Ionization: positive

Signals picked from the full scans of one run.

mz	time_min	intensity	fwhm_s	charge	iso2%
494.564	8.21	1.2e4	3	1	-
229.139	8.21	8.6e3	4	-	-
451.315	8.22	2.1e4	3	1	-
383.203	8.22	1.3e4	19	-	-
735.570	8.22	5.4e3	14	-	-
218.148	8.23	3.9e3	2	-	-
744.564	8.23	4.9e3	8	-	-
357.137	8.24	8.7e3	80	-	-
400.302	8.24	4.9e3	37	-	-
848.546	8.24	3.7e3	4	-	-
354.284	8.24	8.4e3	62	1	26
143.958	8.25	5.6e3	14	-	-
229.142	8.25	9.7e3	2	-	-
359.239	8.25	8.5e3	49	-	-
669.417	8.25	7.3e3	10	-	-
568.562	8.25	4.5e3	3	-	-
230.141	8.25	3.8e3	17	-	-
444.331	8.26	1.8e4	29	-	-
236.070	8.26	7.0e3	9	-	-
186.985	8.26	4.0e3	3	-	-
425.213	8.26	9.6e3	74	-	-
472.360	8.26	6.8e3	5	-	-
610.577	8.26	5.7e3	3	1	-
136.021	8.27	7.0e3	171	-	-
399.251	8.28	3.9e3	7	-	-
876.569	8.28	3.5e3	10	-	-
336.327	8.29	1.4e4	2	1	-
336.323	8.29	1.1e4	4	1	-
744.564	8.29	4.9e3	16	-	-
752.516	8.30	7.0e3	3	-	-
236.073	8.31	6.5e3	3	-	-
560.413	8.31	3.8e3	15	-	-
428.334	8.32	8.1e3	25	1	-
229.142	8.33	1.0e4	3	-	-
399.251	8.33	3.6e3	9	-	-
752.524	8.33	5.6e3	8	-	-
472.361	8.34	7.3e3	15	-	-
150.102	8.34	6.0e3	46	-	-
229.139	8.35	9.5e3	2	-	-
236.070	8.35	7.2e3	26	-	-
811.600	8.35	1.1e4	13	-	-
190.107	8.35	4.2e3	37	-	-
217.104	8.36	1.1e4	37	-	-
406.271	8.36	7.0e3	2	-	-
312.090	8.36	6.7e3	4	1	-
341.303	8.36	5.7e3	3	-	-
708.505	8.37	2.4e4	16	-	-
686.438	8.37	5.1e3	16	-	-
633.146	8.38	5.2e3	3	1	47
229.142	8.39	9.9e3	2	-	-
709.508	8.39	1.0e4	18	-	-
230.141	8.39	4.1e3	7	-	-
663.453	8.40	2.5e4	15	-	-
522.597	8.41	1.5e4	4	1	-
685.433	8.41	1.2e4	13	-	-
406.264	8.42	7.5e3	24	-	-
820.608	8.43	4.5e3	3	1	-
621.436	8.44	6.4e3	17	-	-
776.582	8.45	7.0e3	3	1	-
247.167	8.45	5.9e3	25	-	-
516.387	8.45	4.0e3	11	-	-
737.517	8.46	6.1e3	4	-	-
732.559	8.46	1.6e4	3	1	-
165.111	8.46	4.9e3	9	-	-
567.379	8.47	5.5e3	3	1	-
638.599	8.47	3.9e3	2	1	-
688.535	8.48	2.1e4	4	1	9
693.490	8.48	1.0e4	4	1	-
125.084	8.48	2.5e4	28	-	-
644.508	8.50	2.5e4	4	1	-
649.463	8.50	1.8e4	4	1	9
284.293	8.51	1.9e4	2	-	-
332.331	8.51	1.7e4	1	-	-
393.208	8.51	9.2e3	2	-	-
316.929	8.51	7.8e3	3	-	-
403.237	8.51	4.1e3	2	-	-
132.054	8.51	4.0e3	1	-	-
382.311	8.51	3.6e3	4	-	-
533.386	8.51	8.7e3	12	-	-
665.464	8.51	5.5e3	9	-	-
471.331	8.51	5.1e3	18	-	-
556.456	8.52	2.3e4	3	1	7
473.360	8.52	1.3e4	5	1	-
217.104	8.52	1.1e4	17	-	-
584.488	8.52	8.7e3	4	1	-
427.304	8.52	8.0e3	73	-	-
512.431	8.52	7.7e3	4	1	-
165.112	8.52	5.2e3	23	-	-
628.519	8.52	5.1e3	2	1	-
540.462	8.52	8.8e3	3	1	-
757.549	8.52	5.5e3	9	-	-
752.522	8.53	3.7e3	7	1	-
149.082	8.53	6.5e3	19	-	-
685.430	8.54	6.9e3	5	-	-
669.419	8.54	5.1e3	11	1	-
218.148	8.54	3.6e3	9	-	-
150.101	8.57	6.6e3	37	-	-
248.055	8.57	4.9e3	3	-	-
301.073	8.57	4.3e3	23	-	-
166.106	8.58	9.1e3	34	-	-
359.243	8.58	7.8e3	3	-	-
149.024	8.59	1.7e4	3	-	-
429.238	8.59	9.2e3	3	1	-
349.186	8.59	3.7e3	7	-	-
261.130	8.59	1.2e4	48	-	-
167.032	8.59	4.7e3	3	-	-
121.027	8.59	4.6e3	4	-	-
164.117	8.59	3.8e3	81	-	-
582.364	8.59	3.6e3	15	1	-
248.055	8.61	4.8e3	2	-	-
261.133	8.61	1.1e4	4	-	-
762.586	8.62	4.9e3	12	-	-
349.182	8.62	4.1e3	45	-	-
550.626	8.63	9.6e3	5	1	11
247.167	8.63	5.1e3	2	-	-
830.560	8.65	6.2e3	6	-	-
669.412	8.65	4.2e3	12	1	-
359.239	8.65	7.5e3	19	-	-
459.303	8.66	8.4e3	3	1	-
481.284	8.66	4.2e3	4	1	-
403.238	8.66	3.9e3	3	-	-
504.360	8.67	6.4e3	4	-	-
754.532	8.67	3.9e3	38	-	-
235.043	8.67	3.7e3	11	-	-
261.130	8.67	1.1e4	36	-	-
220.023	8.70	6.7e3	27	-	-
733.554	8.71	3.8e3	25	-	-
125.086	8.73	2.5e4	5	-	-
217.104	8.73	1.1e4	4	-	-
234.040	8.74	2.4e4	152	-	-
321.313	8.75	1.1e4	3	1	-
248.055	8.75	5.1e3	14	-	-
625.395	8.76	4.4e3	2	-	-
217.107	8.77	1.0e4	3	-	-
312.325	8.83	1.4e4	4	1	-
217.104	8.85	1.0e4	26	-	-
166.104	8.86	8.0e3	13	-	-
441.296	8.86	7.5e3	7	1	-
560.501	8.86	4.1e3	8	-	-
520.506	8.86	7.9e3	6	1	10
419.314	8.86	4.4e3	6	1	-
220.023	8.91	7.1e3	21	-	-
209.200	9.00	2.5e4	2	-	-
332.331	9.00	2.1e4	2	-	-
312.324	9.00	1.2e4	1	-	-
393.211	9.00	1.2e4	2	-	-
310.310	9.00	9.2e3	1	-	-
316.928	9.00	8.0e3	1	-	-
167.991	9.00	6.6e3	1	-	-
132.051	9.00	4.6e3	2	-	-
362.904	9.00	4.5e3	2	-	-
318.925	9.00	4.4e3	3	-	-
761.586	9.01	5.8e3	13	-	-
620.439	9.01	5.1e3	3	-	-
248.055	9.01	4.2e3	15	-	-
147.931	9.02	2.2e4	72	1	95
236.070	9.02	4.1e3	23	-	-
488.353	9.02	6.5e3	4	-	-
125.086	9.04	2.4e4	2	-	-
806.566	9.04	3.8e3	21	-	-
780.548	9.05	1.0e4	44	-	-
781.552	9.10	4.8e3	47	-	-
532.379	9.11	6.3e3	3	-	-
188.956	9.15	3.7e3	27	-	-
761.585	9.21	4.9e3	4	-	-
305.154	9.21	3.6e3	3	-	-
166.104	9.21	7.6e3	15	-	-
220.026	9.22	6.0e3	2	-	-
761.593	9.25	4.8e3	3	-	-
248.055	9.26	4.3e3	16	-	-
761.584	9.31	4.9e3	39	-	-
166.106	9.32	7.2e3	8	-	-
576.415	9.37	5.2e3	3	-	-
625.391	9.37	3.8e3	18	-	-
488.357	9.37	5.5e3	12	-	-
784.579	9.38	5.0e3	24	-	-
220.023	9.42	5.9e3	14	-	-
488.363	9.42	4.9e3	2	-	-
429.370	9.44	3.9e3	3	-	-
284.294	9.50	2.4e4	2	-	-
332.330	9.50	1.7e4	3	-	-
338.341	9.50	1.4e4	2	1	-
312.323	9.50	1.1e4	3	-	-
140.999	9.50	1.0e4	1	-	-
310.308	9.50	9.2e3	2	-	-
167.991	9.50	8.6e3	2	-	-
318.926	9.50	5.2e3	2	-	-
212.071	9.50	5.2e3	2	-	-
393.224	9.50	4.5e3	2	-	-
581.366	9.51	7.0e3	55	-	-
625.395	9.51	5.0e3	6	-	-
236.070	9.51	4.7e3	10	-	-
787.600	9.51	3.9e3	36	1	-
413.266	9.52	3.9e3	15	-	-
166.106	9.52	9.0e3	33	-	-
444.330	9.52	3.8e3	39	1	-
532.395	9.53	9.5e3	5	-	-
531.406	9.54	1.7e4	3	-	-
576.408	9.54	6.7e3	32	-	-
217.107	9.55	1.2e4	4	-	-
357.138	9.55	3.8e3	51	1	-
150.101	9.57	5.7e3	49	-	-
188.956	9.57	3.6e3	18	-	-
248.055	9.57	3.9e3	4	-	-
217.104	9.58	1.2e4	4	-	-
220.023	9.58	5.8e3	14	1	-
532.383	9.60	7.2e3	25	-	-
450.289	9.67	3.7e3	23	-	-
359.238	9.68	4.8e3	14	1	-
217.104	9.68	1.3e4	9	-	-
150.104	9.68	5.4e3	3	-	-
620.435	9.69	4.6e3	33	-	-
236.070	9.74	4.4e3	4	-	-
236.073	9.76	4.8e3	3	-	-
413.262	9.76	4.0e3	5	-	-
190.107	9.78	3.7e3	26	-	-
220.023	9.79	5.8e3	6	-	-
248.055	9.85	3.9e3	12	-	-
450.296	9.89	3.6e3	3	-	-
165.112	9.89	5.3e3	64	-	-
236.073	9.92	4.4e3	3	-	-
220.023	9.93	5.9e3	7	1	-
245.099	9.98	3.5e3	10	-	-
209.200	10.00	2.3e4	3	-	-
338.340	10.00	1.3e4	2	-	-
332.325	10.00	1.2e4	2	-	-
167.993	10.00	8.4e3	3	-	-
393.212	10.00	6.1e3	2	-	-
248.055	10.01	3.8e3	9	-	-
236.070	10.01	5.3e3	6	-	-
217.104	10.02	1.4e4	14	-	-
406.264	10.03	3.6e3	18	-	-
488.355	10.04	5.7e3	53	1	-
810.589	10.04	3.9e3	12	-	-
166.106	10.06	9.4e3	12	-	-
217.107	10.08	1.4e4	2	-	-
236.073	10.08	5.5e3	3	-	-
581.363	10.09	6.4e3	14	1	-
248.055	10.10	3.8e3	5	-	-
149.081	10.11	5.2e3	3	-	-
220.023	10.16	5.7e3	8	-	-
236.070	10.17	6.1e3	5	-	-
430.377	10.19	2.5e4	6	1	3
359.243	10.19	6.0e3	3	-	-
217.104	10.21	1.4e4	9	-	-
248.055	10.21	3.7e3	7	-	-
357.138	10.21	3.6e3	23	-	-
494.315	10.23	4.4e3	51	-	-
349.182	10.23	4.1e3	54	-	-
247.167	10.25	4.5e3	13	-	-
236.070	10.28	5.9e3	7	-	-
247.167	10.39	3.8e3	11	-	-
220.026	10.39	5.0e3	3	-	-
236.073	10.41	6.5e3	8	-	-
494.312	10.41	3.7e3	6	-	-
217.104	10.41	1.4e4	13	-	-
220.026	10.47	6.3e3	2	-	-
137.107	10.49	6.0e3	141	-	-
164.118	10.49	5.3e3	17	-	-
152.118	10.49	5.1e3	10	-	-
123.091	10.50	1.7e4	144	-	-
284.293	10.50	2.0e4	2	-	-
369.349	10.50	1.6e4	2	-	-
141.000	10.50	1.5e4	3	-	-
216.922	10.50	1.3e4	2	-	-
338.342	10.50	1.1e4	2	-	-
393.209	10.50	8.9e3	2	-	-
312.323	10.50	8.9e3	3	-	-
310.308	10.50	8.6e3	1	-	-
316.929	10.50	8.0e3	2	-	-
138.102	10.51	1.8e4	7	-	-
150.102	10.51	1.2e4	7	-	-
274.273	10.51	5.0e3	4	1	-
109.075	10.51	9.9e3	142	-	-
149.082	10.52	6.4e3	115	-	-
175.097	10.52	3.7e3	8	-	-
97.077	10.53	1.7e4	4	-	-
139.097	10.53	4.2e3	34	-	-
444.331	10.55	4.3e3	16	1	-
185.115	10.56	1.2e4	30	-	-
326.874	10.56	7.1e3	4	-	-
444.337	10.56	4.6e3	3	-	-
236.070	10.57	1.7e4	5	1	-
488.355	10.57	6.5e3	10	-	-
337.103	10.57	3.9e3	3	-	-
441.296	10.57	3.8e3	2	1	-
532.382	10.57	1.2e4	7	1	-
326.878	10.57	7.1e3	2	-	-
437.191	10.57	5.0e3	3	-	-
191.127	10.57	4.8e3	7	-	-
425.215	10.57	4.1e3	3	-	-
271.184	10.57	3.8e3	3	-	-
359.240	10.58	2.2e4	3	1	100
145.265	10.58	2.1e4	1	-	-
229.141	10.58	1.9e4	5	-	-
121.966	10.58	1.6e4	2	-	-
149.931	10.58	1.4e4	2	-	-
218.148	10.58	9.5e3	3	-	-
447.900	10.58	9.1e3	2	-	-
301.074	10.58	7.9e3	3	1	-
123.964	10.58	7.7e3	2	-	-
254.138	10.58	6.0e3	2	-	-
62.931	10.58	5.7e3	2	-	-
316.929	10.58	5.1e3	3	1	69
515.891	10.58	3.6e3	2	-	-
217.107	10.58	2.5e4	2	-	-
166.107	10.58	2.1e4	6	-	-
148.088	10.58	1.7e4	3	-	-
576.408	10.58	1.4e4	4	1	7
713.442	10.58	1.2e4	2	1	-
620.435	10.58	1.2e4	3	-	-
189.113	10.58	1.0e4	6	-	-
162.102	10.58	7.7e3	8	-	-
100.112	10.58	7.0e3	6	-	-
204.124	10.58	6.6e3	4	-	-
561.412	10.58	4.5e3	2	-	-
179.127	10.58	4.2e3	6	-	-
295.165	10.58	3.9e3	2	-	-
176.118	10.58	3.8e3	15	-	-
517.382	10.58	3.6e3	2	-	-
216.125	10.58	3.5e3	2	-	-
110.071	10.59	9.7e3	146	-	-
664.461	10.59	7.8e3	3	-	-
207.123	10.59	6.5e3	3	-	-
330.207	10.59	6.1e3	1	-	-
213.113	10.59	5.1e3	2	-	-
190.107	10.59	4.8e3	15	-	-
708.487	10.59	3.8e3	3	-	-
393.208	10.59	2.2e4	1	-	-
437.237	10.59	2.0e4	2	-	-
810.883	10.59	1.5e4	1	-	-
309.089	10.59	1.1e4	2	-	-
866.516	10.59	8.4e3	3	-	-
728.527	10.60	2.4e4	2	-	-
818.592	10.60	2.4e4	2	1	-
721.472	10.60	2.0e4	2	-	-
749.516	10.60	1.6e4	3	-	-
860.600	10.60	1.2e4	2	-	-
432.167	10.60	1.2e4	1	-	-
773.506	10.60	1.0e4	2	-	-
978.487	10.60	8.9e3	1	-	-
719.581	10.60	2.3e4	2	-	-
795.593	10.60	2.3e4	2	-	-
838.624	10.60	2.2e4	2	1	-
458.854	10.60	1.9e4	1	-	-
385.899	10.60	1.8e4	2	-	-
328.898	10.60	1.6e4	2	-	-
817.573	10.60	1.5e4	2	-	-
828.538	10.60	1.5e4	2	1	-
362.882	10.60	1.5e4	1	-	-
738.531	10.60	1.5e4	2	-	-
868.520	10.60	1.3e4	2	1	-
361.272	10.60	1.3e4	2	-	-
216.950	10.60	1.3e4	2	-	-
788.895	10.60	1.3e4	1	-	-
346.255	10.60	1.2e4	2	-	-
820.602	10.60	1.2e4	2	-	-
786.071	10.60	1.2e4	1	-	-
800.520	10.60	1.1e4	2	1	77
791.048	10.60	1.1e4	2	-	-
385.278	10.60	1.0e4	2	-	-
831.545	10.60	9.0e3	2	-	-
544.333	10.60	8.2e3	2	-	-
520.336	10.60	8.1e3	2	-	-
526.289	10.60	6.4e3	3	-	-
717.581	10.61	2.5e4	2	-	-
405.792	10.61	2.5e4	2	-	-
594.482	10.61	2.5e4	2	-	-
702.540	10.61	2.4e4	2	-	-
720.581	10.61	2.1e4	2	1	-
773.615	10.61	2.1e4	2	-	-
343.194	10.61	2.0e4	2	-	-
716.553	10.61	1.9e4	2	-	-
797.629	10.61	1.8e4	2	-	-
242.913	10.61	1.7e4	3	-	-
689.559	10.61	1.6e4	3	-	-
339.217	10.61	1.6e4	2	-	-
381.740	10.61	1.6e4	2	2	-
771.614	10.61	1.6e4	2	-	-
751.050	10.61	1.6e4	1	-	-
575.502	10.61	1.5e4	3	1	-
331.844	10.61	1.5e4	2	-	-
736.587	10.61	1.3e4	2	-	-
777.542	10.61	1.2e4	1	-	-
605.545	10.61	1.2e4	3	-	-
223.987	10.61	1.1e4	3	-	-
490.813	10.61	1.1e4	3	-	-
476.310	10.61	1.1e4	2	-	-
476.748	10.61	1.1e4	2	-	-
360.220	10.61	1.0e4	2	-	-
380.270	10.61	1.0e4	2	-	-
345.209	10.61	1.0e4	2	-	-
378.272	10.61	1.0e4	3	-	-
729.585	10.61	1.0e4	1	-	-
411.268	10.61	9.5e3	2	-	-
450.735	10.61	9.5e3	2	-	-
894.555	10.61	9.1e3	2	-	-
451.741	10.61	8.6e3	2	-	-
464.348	10.61	8.3e3	2	-	-
469.777	10.61	7.8e3	3	-	-
